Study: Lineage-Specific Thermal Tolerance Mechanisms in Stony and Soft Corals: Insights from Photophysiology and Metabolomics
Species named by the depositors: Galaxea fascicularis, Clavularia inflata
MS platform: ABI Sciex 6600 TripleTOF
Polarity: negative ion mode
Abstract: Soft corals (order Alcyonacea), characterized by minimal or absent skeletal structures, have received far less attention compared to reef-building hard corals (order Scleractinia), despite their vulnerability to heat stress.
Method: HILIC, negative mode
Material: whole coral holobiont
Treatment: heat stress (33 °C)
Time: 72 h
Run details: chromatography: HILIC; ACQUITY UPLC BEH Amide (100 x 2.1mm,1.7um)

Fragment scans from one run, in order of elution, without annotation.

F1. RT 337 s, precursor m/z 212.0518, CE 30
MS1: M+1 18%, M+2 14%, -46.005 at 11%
         m/z  intensidade
      59.010           79
      86.028           95
      88.045           97
     168.018          100

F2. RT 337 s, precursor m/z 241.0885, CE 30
         m/z  intensidade
      98.993          100
     142.983           30
     158.954           32
     158.966           63

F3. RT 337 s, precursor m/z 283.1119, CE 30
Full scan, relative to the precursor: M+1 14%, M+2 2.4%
         m/z  intensidade
      88.040          100
     112.052            6
     124.043            1
     130.065           10
     197.039            1
     199.061            1
     220.892            2

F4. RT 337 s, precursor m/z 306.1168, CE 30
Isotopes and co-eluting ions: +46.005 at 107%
         m/z  intensidade
      88.040           38
     152.028          100

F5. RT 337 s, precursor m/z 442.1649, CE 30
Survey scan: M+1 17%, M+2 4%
         m/z  intensidade
      88.037            6
     130.064          100
     131.039           15
     149.039           16
     179.049           27
     221.061           10

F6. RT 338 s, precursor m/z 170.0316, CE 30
         m/z  intensidade
      65.000           49
      88.039          100

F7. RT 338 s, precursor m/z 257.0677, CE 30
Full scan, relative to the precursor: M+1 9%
         m/z  intensidade
      59.017           84
      99.950           30
     114.967           43
     155.026           25
     158.957          100

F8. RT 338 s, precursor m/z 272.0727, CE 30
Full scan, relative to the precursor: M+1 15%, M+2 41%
         m/z  intensidade
      60.990           10
      82.997           18
      88.041           50
     168.012           17
     170.030          100

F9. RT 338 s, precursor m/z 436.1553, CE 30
         m/z  intensidade
      88.041           32
     130.063          100
     241.092           94

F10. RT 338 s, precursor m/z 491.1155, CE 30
         m/z  intensidade
     447.165          100

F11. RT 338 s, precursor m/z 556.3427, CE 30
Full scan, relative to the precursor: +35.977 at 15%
         m/z  intensidade
     299.204           13
     556.349          100

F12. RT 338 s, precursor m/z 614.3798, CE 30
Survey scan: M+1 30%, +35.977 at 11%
         m/z  intensidade
     570.332           32
     570.362          100
     614.378           49

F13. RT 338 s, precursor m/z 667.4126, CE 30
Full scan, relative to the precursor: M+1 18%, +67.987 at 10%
         m/z  intensidade
     667.321           33
     667.366           13
     667.394           30
     667.412          100

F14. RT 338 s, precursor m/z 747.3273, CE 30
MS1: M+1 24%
         m/z  intensidade
     729.302           48
     747.331          100

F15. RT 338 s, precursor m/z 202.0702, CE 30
         m/z  intensidade
      59.014          100
      60.019            5
     128.080            3

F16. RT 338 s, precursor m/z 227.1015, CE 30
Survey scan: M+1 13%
         m/z  intensidade
     121.029          100

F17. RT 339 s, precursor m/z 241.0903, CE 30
         m/z  intensidade
      59.013          100

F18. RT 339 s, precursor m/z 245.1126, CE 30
         m/z  intensidade
     130.080           37
     130.091           28
     140.107           58
     148.973          100
     166.986           64

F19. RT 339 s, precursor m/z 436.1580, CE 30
         m/z  intensidade
     130.068          100
     283.112           98

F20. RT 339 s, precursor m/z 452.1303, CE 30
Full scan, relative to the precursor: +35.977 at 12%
         m/z  intensidade
     112.052           63
     130.063           34
     283.111          100

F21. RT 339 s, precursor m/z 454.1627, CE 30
         m/z  intensidade
      88.041           52
      89.025           22
     113.022           25
     130.063          100
     179.059           16
     275.077           19
     300.094           41

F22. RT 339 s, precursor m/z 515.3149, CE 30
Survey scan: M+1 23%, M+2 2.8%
         m/z  intensidade
     145.098            3
     186.124            3
     230.154            2
     307.158            1
     471.291           25
     485.315            4
     497.312            6
     515.314          100

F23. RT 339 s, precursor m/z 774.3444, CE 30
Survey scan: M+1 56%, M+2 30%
         m/z  intensidade
     730.281          100

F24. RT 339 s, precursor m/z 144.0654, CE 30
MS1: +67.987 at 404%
         m/z  intensidade
      99.926          100

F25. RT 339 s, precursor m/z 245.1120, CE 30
         m/z  intensidade
      42.000            5
      56.998           17
      60.992           17
     130.082           38
     130.093            8
     148.971          100

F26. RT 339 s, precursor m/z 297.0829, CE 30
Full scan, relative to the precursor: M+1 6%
         m/z  intensidade
     128.036          100

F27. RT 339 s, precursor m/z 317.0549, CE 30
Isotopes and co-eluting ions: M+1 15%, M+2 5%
         m/z  intensidade
      61.987           22
     159.015           35
     317.057          100

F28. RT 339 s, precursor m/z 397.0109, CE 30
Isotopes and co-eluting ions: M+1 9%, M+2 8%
         m/z  intensidade
      59.013            2
      72.993            2
     130.060            3
     225.002            2
     317.055          100
     335.045           11

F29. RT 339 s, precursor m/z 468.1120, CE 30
         m/z  intensidade
      88.039           98
     130.059           47
     130.069           71
     257.059          100
     332.170           76

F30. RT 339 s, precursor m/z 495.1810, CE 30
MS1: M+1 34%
         m/z  intensidade
     495.179          100

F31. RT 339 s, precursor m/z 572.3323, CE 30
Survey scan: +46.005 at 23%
         m/z  intensidade
     572.341          100

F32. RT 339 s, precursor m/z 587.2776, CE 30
         m/z  intensidade
     113.025           10
     131.036            4
     323.096           29
     393.090           13
     525.293           15
     543.233           15
     587.275          100

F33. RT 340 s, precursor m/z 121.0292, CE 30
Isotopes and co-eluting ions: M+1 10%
         m/z  intensidade
      59.015          100

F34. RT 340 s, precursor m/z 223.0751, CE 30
         m/z  intensidade
      59.016           89
      74.997          100
      90.965           73
      90.973           37
     166.946           50

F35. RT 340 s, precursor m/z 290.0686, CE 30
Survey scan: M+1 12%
         m/z  intensidade
      70.032           83
     128.035           81
     141.058           39
     148.008          100

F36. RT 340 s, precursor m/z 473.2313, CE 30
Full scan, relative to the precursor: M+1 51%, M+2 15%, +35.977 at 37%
         m/z  intensidade
     158.096           43
     443.218          100
     473.225           85

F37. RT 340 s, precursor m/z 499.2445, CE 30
         m/z  intensidade
     354.169           21
     499.245          100

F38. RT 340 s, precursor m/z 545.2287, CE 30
         m/z  intensidade
     501.230           82
     545.222          100

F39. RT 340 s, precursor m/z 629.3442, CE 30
         m/z  intensidade
     541.325           31
     585.327           33
     611.331           17
     611.357          100

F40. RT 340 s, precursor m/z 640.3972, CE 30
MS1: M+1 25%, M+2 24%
         m/z  intensidade
     610.384          100

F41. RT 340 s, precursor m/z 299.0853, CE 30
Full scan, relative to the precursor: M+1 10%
         m/z  intensidade
      59.016           22
      88.039          100
     130.065           13
     236.866           35

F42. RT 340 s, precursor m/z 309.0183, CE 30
         m/z  intensidade
     131.047          100
     135.023           76
     148.007           80

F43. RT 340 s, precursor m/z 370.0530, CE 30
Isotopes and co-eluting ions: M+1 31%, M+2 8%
         m/z  intensidade
      59.015           67
     130.059          100

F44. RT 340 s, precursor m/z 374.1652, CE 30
         m/z  intensidade
      88.043           46
     188.062           17
     197.103           52
     200.053           17
     229.127           19
     330.133          100

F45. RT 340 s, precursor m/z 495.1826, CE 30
         m/z  intensidade
      59.017            3
     154.066            3
     202.084            6
     217.088            2
     252.967            5
     433.209            7
     465.178           11
     477.168           14
     495.183          100

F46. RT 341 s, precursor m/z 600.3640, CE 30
         m/z  intensidade
     556.342          100
     556.378           27
     570.355           41

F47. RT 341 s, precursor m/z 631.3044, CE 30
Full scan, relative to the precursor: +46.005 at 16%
         m/z  intensidade
     631.270           42
     631.298           42
     631.318           71
     631.354          100

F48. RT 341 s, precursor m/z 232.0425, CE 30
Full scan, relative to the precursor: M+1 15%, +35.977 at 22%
         m/z  intensidade
      41.998          100

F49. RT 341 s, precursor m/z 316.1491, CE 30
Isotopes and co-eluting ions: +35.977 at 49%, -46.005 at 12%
         m/z  intensidade
      88.039           30
     122.057           53
     130.085          100
     138.094           56
     157.128           20

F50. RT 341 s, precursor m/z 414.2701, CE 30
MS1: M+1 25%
         m/z  intensidade
      84.011           10
     114.059            5
     130.088           31
     143.113           13
     144.113           47
     242.188            3
     370.166            9
     370.270           39
     370.297            9
     414.274          100

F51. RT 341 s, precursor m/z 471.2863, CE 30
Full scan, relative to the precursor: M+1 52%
         m/z  intensidade
     172.115            2
     281.198           14
     471.286          100
